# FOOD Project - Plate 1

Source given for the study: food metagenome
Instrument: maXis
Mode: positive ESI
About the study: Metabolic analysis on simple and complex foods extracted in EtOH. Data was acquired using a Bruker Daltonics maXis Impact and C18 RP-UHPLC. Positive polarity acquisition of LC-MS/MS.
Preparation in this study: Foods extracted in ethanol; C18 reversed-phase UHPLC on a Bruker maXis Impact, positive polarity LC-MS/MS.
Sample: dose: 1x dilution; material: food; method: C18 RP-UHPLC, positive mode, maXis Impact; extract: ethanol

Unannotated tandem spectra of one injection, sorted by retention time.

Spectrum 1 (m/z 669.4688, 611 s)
669.469: 100%
141.164: 8%
365.107: 8%
373.222: 5%

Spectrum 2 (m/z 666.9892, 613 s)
173.153: 100%
141.164: 91%
365.111: 91%
85.099: 78%
117.090: 75%
133.088: 74%
558.015: 62%

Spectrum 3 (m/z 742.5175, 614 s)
742.515: 100%
85.102: 10%
117.091: 7%
365.110: 6%
141.165: 6%
199.209: 6%
433.236: 6%
447.282: 5%

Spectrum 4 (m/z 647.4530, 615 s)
647.453: 100%
644.437: 38%
644.095: 25%
644.768: 9%
365.103: 9%
645.098: 7%
645.421: 4%

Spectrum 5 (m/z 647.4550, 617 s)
647.454: 100%
644.435: 30%
644.091: 19%
644.768: 15%
645.108: 9%
645.438: 8%
141.163: 7%
365.104: 6%
71.086: 4%

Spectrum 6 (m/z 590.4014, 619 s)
590.399: 100%
587.547: 16%
588.557: 12%
117.093: 11%
447.292: 9%
389.253: 9%
365.109: 9%
505.332: 7%
438.291: 5%
380.240: 5%
563.365: 4%

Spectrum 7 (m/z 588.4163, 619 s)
389.252: 100%
505.331: 70%
563.382: 66%
380.246: 55%
585.399: 53%
525.359: 47%
438.288: 45%
429.285: 40%
586.062: 35%
237.007: 34%

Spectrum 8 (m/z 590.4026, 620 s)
590.401: 100%
447.295: 9%
389.249: 8%
587.547: 8%
563.383: 5%
313.198: 5%
588.551: 5%
365.104: 5%
409.265: 4%
505.335: 4%
506.336: 4%
409.763: 4%
496.335: 3%
117.091: 3%

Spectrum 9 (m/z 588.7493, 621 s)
563.378: 100%
389.250: 99%
447.293: 98%
505.336: 92%
380.246: 59%
496.331: 55%
585.730: 53%
409.277: 53%
365.106: 49%
438.289: 49%
331.205: 43%
117.091: 39%
585.397: 34%
313.202: 33%

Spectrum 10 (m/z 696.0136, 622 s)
693.129: 100%
693.465: 55%
692.799: 50%
693.796: 20%
117.093: 19%
133.085: 18%
177.113: 15%
438.292: 14%
519.318: 14%
467.315: 13%
89.061: 12%

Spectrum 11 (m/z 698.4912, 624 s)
698.490: 100%
695.486: 9%
141.162: 6%
678.119: 5%
695.754: 4%
365.104: 4%
117.090: 4%

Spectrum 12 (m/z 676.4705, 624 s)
676.473: 100%
133.084: 13%
280.965: 9%
365.099: 7%
673.445: 7%
250.184: 6%
494.966: 6%
621.422: 5%

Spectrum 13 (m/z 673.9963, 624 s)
85.100: 100%
133.087: 67%
141.163: 65%
117.092: 64%
175.132: 63%
359.206: 51%
365.105: 44%

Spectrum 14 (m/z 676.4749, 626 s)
676.475: 100%
85.102: 15%
133.086: 8%
141.164: 7%
373.221: 5%
117.090: 5%
250.186: 5%
199.204: 4%
494.979: 4%
390.963: 4%

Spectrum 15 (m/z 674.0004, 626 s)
141.163: 100%
85.102: 75%
365.116: 63%
494.986: 63%
117.090: 55%
133.088: 53%
359.203: 49%
331.206: 45%
258.976: 42%
280.957: 41%
177.116: 39%

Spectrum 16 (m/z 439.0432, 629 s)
154.969: 100%
258.981: 22%
198.963: 6%
196.981: 6%

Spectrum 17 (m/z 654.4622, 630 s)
654.464: 100%
117.092: 6%
472.981: 5%
133.085: 4%
177.115: 4%

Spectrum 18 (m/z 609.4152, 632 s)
609.415: 100%
389.251: 9%
505.335: 8%
117.090: 8%
447.292: 8%
563.377: 7%
438.285: 5%
409.265: 4%
371.241: 4%
380.248: 4%
467.313: 4%
175.133: 3%
313.201: 3%
506.338: 3%

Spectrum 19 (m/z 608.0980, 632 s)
447.294: 100%
505.333: 97%
389.251: 69%
563.378: 69%
175.133: 40%
438.292: 39%
605.086: 38%
117.091: 32%
342.223: 30%
313.197: 29%
467.313: 28%
215.146: 28%
496.328: 26%
448.292: 25%

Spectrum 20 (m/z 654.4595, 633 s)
654.462: 100%
85.102: 7%
258.986: 6%
365.104: 6%
280.969: 5%
199.208: 4%
177.109: 4%

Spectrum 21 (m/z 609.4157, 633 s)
609.413: 100%
447.292: 8%
505.334: 8%
563.375: 6%
389.250: 6%
117.092: 5%
409.268: 4%
467.306: 4%
438.289: 4%
175.131: 3%
496.330: 3%
438.786: 3%
448.295: 3%
331.210: 3%

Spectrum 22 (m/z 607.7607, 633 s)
447.291: 100%
389.251: 88%
505.332: 74%
117.090: 67%
563.376: 64%
438.286: 59%
409.269: 45%
496.332: 44%
313.199: 42%
331.210: 35%
604.745: 35%
380.242: 35%
448.295: 34%
467.310: 34%

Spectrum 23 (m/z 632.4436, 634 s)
632.450: 100%
258.983: 15%
154.972: 12%
85.104: 8%
609.743: 7%
133.086: 7%
177.114: 7%
609.397: 5%

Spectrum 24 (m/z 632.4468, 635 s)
632.449: 100%
258.981: 10%
141.164: 6%
117.091: 6%
609.753: 5%
154.969: 5%
236.997: 4%
235.182: 4%
621.421: 4%
264.196: 4%
387.242: 3%

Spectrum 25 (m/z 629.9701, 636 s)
258.981: 100%
85.103: 77%
610.073: 61%
133.087: 60%
609.752: 58%
154.970: 57%
235.179: 47%
141.165: 44%
117.089: 39%
338.923: 38%
621.431: 36%

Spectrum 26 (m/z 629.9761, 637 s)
258.983: 100%
609.750: 95%
141.165: 94%
177.114: 63%
389.247: 63%
133.084: 60%
257.247: 57%
264.203: 44%
609.409: 44%
301.218: 43%
237.000: 42%

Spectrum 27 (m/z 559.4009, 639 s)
559.401: 100%
340.921: 11%
280.961: 9%
258.980: 7%
365.102: 6%
154.968: 5%

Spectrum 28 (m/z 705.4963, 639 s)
705.496: 100%
679.469: 7%
683.114: 6%
141.163: 6%
85.102: 5%
175.133: 5%
496.341: 5%
228.170: 5%
703.474: 5%
186.126: 5%

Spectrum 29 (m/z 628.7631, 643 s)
628.763: 100%
447.293: 10%
389.252: 9%
505.335: 8%
563.386: 7%
467.306: 7%
621.423: 7%
409.271: 5%
313.204: 5%
117.092: 4%
467.815: 4%
380.258: 4%
175.131: 4%
496.833: 4%

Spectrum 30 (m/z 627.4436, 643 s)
447.295: 100%
505.333: 60%
389.251: 52%
621.421: 40%
313.200: 39%
409.270: 37%
467.311: 34%
380.247: 34%
624.424: 34%
563.387: 31%
624.029: 31%
624.087: 30%
438.285: 28%
496.335: 22%

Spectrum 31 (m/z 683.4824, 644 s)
683.484: 100%
257.191: 6%
117.089: 5%
85.100: 5%
431.261: 4%
141.164: 3%
199.092: 3%

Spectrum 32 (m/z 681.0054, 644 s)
85.101: 100%
177.113: 91%
133.086: 88%
679.452: 83%
117.094: 80%
431.259: 79%
141.167: 71%

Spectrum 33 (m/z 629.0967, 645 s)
629.097: 100%
447.293: 10%
505.333: 7%
389.248: 6%
563.379: 6%
467.313: 5%
117.090: 5%
380.247: 5%
438.290: 5%
621.419: 5%
351.226: 4%
409.272: 4%
467.811: 3%
380.746: 3%

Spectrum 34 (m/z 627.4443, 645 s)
447.293: 100%
563.378: 91%
409.267: 85%
389.250: 84%
621.419: 73%
505.336: 70%
117.091: 63%
438.290: 62%
467.307: 51%
331.210: 41%
351.229: 38%
624.422: 37%
496.330: 36%
467.816: 33%

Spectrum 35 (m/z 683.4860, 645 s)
683.480: 100%
177.116: 7%
431.257: 6%
89.062: 4%
199.204: 4%
228.173: 4%

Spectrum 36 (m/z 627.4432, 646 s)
447.294: 100%
409.266: 91%
505.333: 85%
563.374: 82%
389.251: 76%
117.091: 73%
438.289: 65%
624.421: 62%
621.415: 61%
380.248: 59%
496.326: 58%
467.306: 49%
351.226: 46%
175.132: 45%

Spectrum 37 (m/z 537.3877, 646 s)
537.386: 100%
365.105: 21%
203.053: 5%

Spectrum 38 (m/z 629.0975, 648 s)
629.097: 100%
447.293: 8%
505.335: 6%
563.377: 6%
389.253: 5%
621.421: 5%
409.269: 4%
438.289: 4%
467.308: 4%
380.244: 4%
467.809: 3%
175.134: 3%
371.239: 3%
351.228: 3%

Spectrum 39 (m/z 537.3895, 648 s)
537.388: 100%
365.106: 13%
203.052: 5%
204.059: 4%

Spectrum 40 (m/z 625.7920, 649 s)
447.291: 100%
389.253: 70%
623.034: 70%
563.379: 60%
505.336: 53%
621.422: 49%
380.249: 46%
624.091: 40%
438.288: 39%
622.030: 38%
409.268: 37%
117.091: 37%
496.334: 29%
467.309: 29%

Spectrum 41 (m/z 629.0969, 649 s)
629.097: 100%
447.293: 7%
621.418: 6%
389.251: 6%
563.377: 5%
505.337: 4%
467.309: 4%
409.268: 4%
438.291: 3%
117.091: 3%
380.247: 3%
313.199: 3%
496.331: 3%
448.298: 2%

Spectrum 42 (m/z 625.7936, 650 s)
447.292: 100%
623.030: 77%
409.266: 74%
505.334: 71%
621.419: 68%
563.377: 61%
389.250: 59%
438.289: 56%
467.310: 49%
624.092: 46%
380.245: 46%
117.091: 44%
175.133: 40%
622.029: 39%

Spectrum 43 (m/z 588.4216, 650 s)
588.424: 100%
338.922: 5%
365.101: 4%

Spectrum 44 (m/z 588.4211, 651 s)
588.422: 100%
587.554: 8%
588.555: 8%

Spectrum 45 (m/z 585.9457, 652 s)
177.028: 100%
236.999: 91%

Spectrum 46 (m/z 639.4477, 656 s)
639.454: 100%
117.092: 6%
99.115: 4%
389.246: 3%

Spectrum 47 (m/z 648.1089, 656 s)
648.107: 100%
117.091: 13%
409.269: 10%
447.294: 9%
389.258: 6%
563.378: 6%
629.093: 6%
186.127: 5%
629.123: 5%
467.312: 5%
380.238: 5%
280.964: 5%
380.750: 5%
438.794: 5%

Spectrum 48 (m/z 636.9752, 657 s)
141.163: 100%
338.920: 73%
80.949: 72%
389.254: 46%

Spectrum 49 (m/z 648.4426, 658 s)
648.444: 100%
447.292: 9%
621.421: 8%
117.092: 6%
505.341: 6%
467.312: 5%
409.263: 5%
563.380: 5%
389.249: 5%
438.294: 4%
496.828: 4%
331.209: 4%
496.332: 4%
525.355: 4%

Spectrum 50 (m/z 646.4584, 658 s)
117.090: 100%
621.420: 90%
447.299: 89%
389.251: 88%
643.764: 85%
643.439: 76%
505.331: 72%
496.332: 61%
563.378: 59%
644.103: 56%
409.271: 54%
380.243: 50%
175.132: 50%
351.228: 48%

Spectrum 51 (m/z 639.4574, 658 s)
639.456: 100%
175.134: 7%
621.417: 5%
447.298: 5%
157.106: 4%
438.788: 4%
157.127: 3%
177.111: 3%
409.261: 3%

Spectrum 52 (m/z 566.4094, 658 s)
566.409: 100%
365.107: 4%
85.101: 4%
154.971: 4%
166.083: 3%
238.952: 3%

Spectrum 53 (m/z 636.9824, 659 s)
280.958: 100%
108.089: 99%
117.092: 84%
447.287: 82%
563.373: 68%
166.082: 67%
175.131: 67%
496.831: 67%

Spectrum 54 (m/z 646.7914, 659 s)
447.296: 100%
389.254: 85%
409.266: 81%
505.338: 71%
621.418: 70%
563.373: 68%
380.245: 68%
438.288: 61%
117.091: 56%
467.314: 49%
438.791: 49%
643.766: 43%
175.132: 41%
643.432: 41%

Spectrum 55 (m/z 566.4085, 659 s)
566.408: 100%
338.923: 3%
365.106: 3%
85.102: 2%

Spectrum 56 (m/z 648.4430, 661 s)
648.443: 100%
447.296: 7%
505.336: 7%
409.267: 7%
389.250: 6%
621.420: 5%
467.308: 5%
380.249: 4%
438.288: 4%
563.379: 4%
117.092: 4%
496.332: 3%
371.242: 3%
467.809: 3%

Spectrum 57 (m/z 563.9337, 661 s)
365.102: 100%
141.161: 86%
338.925: 70%

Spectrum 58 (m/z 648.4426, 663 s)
648.444: 100%
447.294: 6%
505.333: 6%
621.420: 6%
563.377: 6%
389.253: 5%
438.288: 5%
409.269: 4%
467.309: 4%
496.326: 3%
380.246: 3%
117.090: 3%
351.226: 3%
313.198: 2%

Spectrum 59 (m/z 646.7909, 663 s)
447.294: 100%
621.417: 90%
505.335: 81%
563.376: 79%
389.253: 76%
438.288: 68%
409.266: 63%
467.311: 62%
496.331: 60%
117.091: 59%
380.247: 48%
175.133: 47%
643.437: 36%
313.199: 33%

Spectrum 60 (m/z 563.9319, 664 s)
280.961: 100%

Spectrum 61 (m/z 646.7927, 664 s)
447.295: 100%
505.336: 87%
563.376: 77%
621.421: 72%
389.254: 68%
409.267: 68%
438.290: 64%
467.308: 59%
117.091: 42%
643.770: 41%
467.813: 37%
438.790: 36%
380.247: 36%
313.199: 34%

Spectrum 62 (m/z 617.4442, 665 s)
617.444: 100%
340.912: 6%
280.964: 5%
539.998: 5%
258.980: 4%
614.390: 4%
80.947: 3%
203.048: 3%
212.973: 3%

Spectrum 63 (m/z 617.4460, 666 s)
617.442: 100%
338.924: 6%
198.863: 6%
614.422: 6%
203.055: 5%
540.007: 5%
141.166: 5%
477.989: 5%
258.980: 5%
280.960: 4%
558.011: 4%
455.980: 4%
365.108: 4%
413.981: 3%

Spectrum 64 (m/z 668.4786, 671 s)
668.474: 100%
648.448: 49%
648.106: 40%
648.777: 14%
649.103: 10%
447.295: 8%
85.101: 7%
141.168: 5%
154.969: 5%
389.254: 5%
396.878: 4%
409.770: 4%
467.308: 4%

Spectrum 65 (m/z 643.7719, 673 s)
643.774: 100%
505.339: 47%
447.296: 47%
563.378: 39%
621.418: 38%
380.244: 38%
438.286: 37%
117.090: 36%
467.308: 33%
389.250: 33%
409.266: 32%
496.329: 25%
186.122: 24%
313.202: 16%

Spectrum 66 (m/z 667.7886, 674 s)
667.792: 100%
563.373: 9%
447.292: 6%
117.091: 6%
409.263: 6%
389.252: 6%
467.311: 5%
186.123: 5%
380.243: 5%
175.135: 5%
496.330: 4%
438.290: 4%
621.403: 4%
505.332: 4%

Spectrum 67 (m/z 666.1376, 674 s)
447.293: 100%
505.334: 73%
496.333: 57%
438.289: 56%
117.091: 55%
467.310: 54%
409.265: 53%
563.374: 50%
380.248: 47%
389.248: 47%
621.424: 46%
380.750: 41%
186.123: 40%
662.786: 38%

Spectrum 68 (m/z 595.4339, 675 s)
595.429: 100%
593.401: 4%
365.109: 4%
85.100: 3%

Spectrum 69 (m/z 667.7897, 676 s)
667.790: 100%
496.333: 7%
505.333: 6%
563.374: 6%
447.295: 6%
380.246: 6%
621.415: 6%
438.292: 6%
409.268: 5%
389.249: 4%
467.308: 4%
409.769: 4%
525.353: 4%
175.133: 3%

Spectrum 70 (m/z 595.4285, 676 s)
595.430: 100%
593.397: 4%
141.164: 4%
365.106: 3%

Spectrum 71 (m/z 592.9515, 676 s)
365.103: 100%

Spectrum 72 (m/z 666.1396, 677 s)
505.334: 100%
447.293: 96%
621.419: 88%
563.378: 75%
467.312: 72%
663.125: 68%
389.252: 67%
438.287: 66%
117.091: 66%
409.268: 61%
496.329: 54%
351.225: 45%
438.789: 44%
186.124: 39%

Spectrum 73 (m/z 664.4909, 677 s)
447.294: 100%
389.250: 93%
621.417: 90%
563.382: 85%
409.266: 82%
505.337: 80%
438.288: 76%
117.090: 61%
438.788: 60%
467.309: 58%
525.349: 44%
380.246: 43%
496.332: 40%
351.230: 39%

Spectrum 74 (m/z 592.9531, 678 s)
85.102: 100%

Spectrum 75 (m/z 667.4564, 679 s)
667.456: 100%
447.293: 8%
467.307: 7%
563.375: 6%
621.419: 6%
409.268: 5%
389.249: 5%
505.335: 5%
117.091: 5%
496.333: 5%
438.287: 5%
380.248: 4%
467.814: 4%
438.790: 3%

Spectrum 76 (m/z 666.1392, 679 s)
447.295: 100%
389.252: 78%
505.334: 72%
467.309: 70%
563.378: 64%
621.420: 61%
409.269: 59%
117.091: 59%
380.249: 58%
438.288: 50%
663.121: 50%
496.331: 50%
409.772: 44%
467.811: 42%

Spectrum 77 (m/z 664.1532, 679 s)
447.295: 100%
438.290: 99%
505.336: 89%
467.312: 82%
563.376: 79%
621.419: 79%
389.253: 74%
409.268: 71%
117.091: 65%
380.246: 63%
496.330: 55%
186.123: 45%
467.812: 44%
525.351: 43%

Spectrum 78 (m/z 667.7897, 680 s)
667.791: 100%
447.291: 7%
467.310: 6%
563.377: 6%
505.335: 5%
621.419: 5%
409.268: 5%
389.250: 5%
117.091: 4%
438.288: 4%
496.329: 4%
351.226: 4%
380.244: 3%
525.350: 3%

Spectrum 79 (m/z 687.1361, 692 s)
687.137: 100%
685.435: 15%
447.292: 10%
667.453: 9%
389.253: 9%
667.784: 7%
554.361: 7%
467.308: 7%
505.333: 7%
621.411: 6%
409.269: 6%
438.787: 5%
679.454: 5%
117.089: 5%

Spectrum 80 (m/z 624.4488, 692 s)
622.026: 100%
624.452: 82%
540.002: 9%
558.007: 4%
393.972: 3%
475.994: 2%
415.964: 2%
477.990: 2%
621.906: 2%

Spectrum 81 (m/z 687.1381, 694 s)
687.138: 100%
409.267: 9%
685.438: 8%
467.311: 7%
438.289: 7%
679.466: 6%
621.419: 6%
563.375: 5%
117.090: 5%
447.294: 5%
389.248: 4%
496.332: 4%
186.123: 4%
380.242: 4%

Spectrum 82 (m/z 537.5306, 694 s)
282.279: 100%
299.304: 24%
283.283: 22%
281.295: 10%
299.269: 6%
365.108: 5%
284.289: 4%
300.308: 4%

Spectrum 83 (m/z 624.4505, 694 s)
622.026: 100%
624.451: 80%
540.007: 13%
558.014: 6%
477.998: 4%
621.423: 3%
365.105: 3%
621.910: 2%
541.013: 2%
622.426: 2%
475.998: 2%
622.156: 2%
331.953: 2%

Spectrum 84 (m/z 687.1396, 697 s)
687.139: 100%
447.292: 7%
467.310: 6%
409.267: 6%
438.291: 6%
679.462: 6%
380.249: 5%
621.418: 5%
505.336: 5%
389.252: 5%
117.091: 5%
496.333: 4%
563.375: 4%
186.124: 3%

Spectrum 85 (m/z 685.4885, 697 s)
438.286: 100%
505.337: 98%
679.461: 92%
389.247: 92%
621.418: 90%
447.294: 83%
467.310: 80%
409.269: 69%
525.352: 68%
682.468: 68%
380.247: 62%
496.332: 62%
117.091: 56%
313.199: 56%

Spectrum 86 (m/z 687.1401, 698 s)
687.140: 100%
409.268: 7%
438.289: 7%
679.462: 7%
447.295: 6%
467.310: 6%
621.419: 6%
496.329: 5%
505.336: 5%
389.251: 5%
438.791: 5%
563.378: 5%
380.247: 4%
117.091: 4%

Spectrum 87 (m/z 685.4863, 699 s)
505.336: 100%
447.294: 98%
679.459: 92%
563.375: 91%
467.312: 89%
621.414: 74%
389.250: 72%
438.289: 72%
409.267: 66%
117.090: 61%
496.331: 54%
554.371: 47%
233.176: 46%
380.247: 45%

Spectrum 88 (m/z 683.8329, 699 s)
679.462: 100%
505.334: 89%
409.269: 86%
496.330: 83%
467.309: 81%
447.293: 81%
389.254: 80%
438.291: 80%
621.419: 77%
380.248: 77%
563.380: 76%
117.091: 55%
682.139: 55%
438.792: 51%

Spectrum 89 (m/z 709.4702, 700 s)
687.140: 100%
686.802: 81%
687.804: 43%
687.473: 38%
525.345: 13%
467.313: 12%
438.286: 10%
583.391: 10%
612.411: 9%
688.136: 9%
554.375: 8%
435.289: 7%
612.916: 7%
438.791: 6%

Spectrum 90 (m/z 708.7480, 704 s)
686.803: 100%
687.138: 91%
687.471: 64%
687.807: 20%
554.376: 15%
688.147: 14%
438.287: 8%
706.819: 8%
706.496: 7%
496.332: 7%
583.389: 6%
495.327: 5%
679.456: 5%
525.338: 5%

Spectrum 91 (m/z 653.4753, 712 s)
653.471: 100%
652.770: 16%
653.105: 14%
653.914: 8%
653.802: 6%
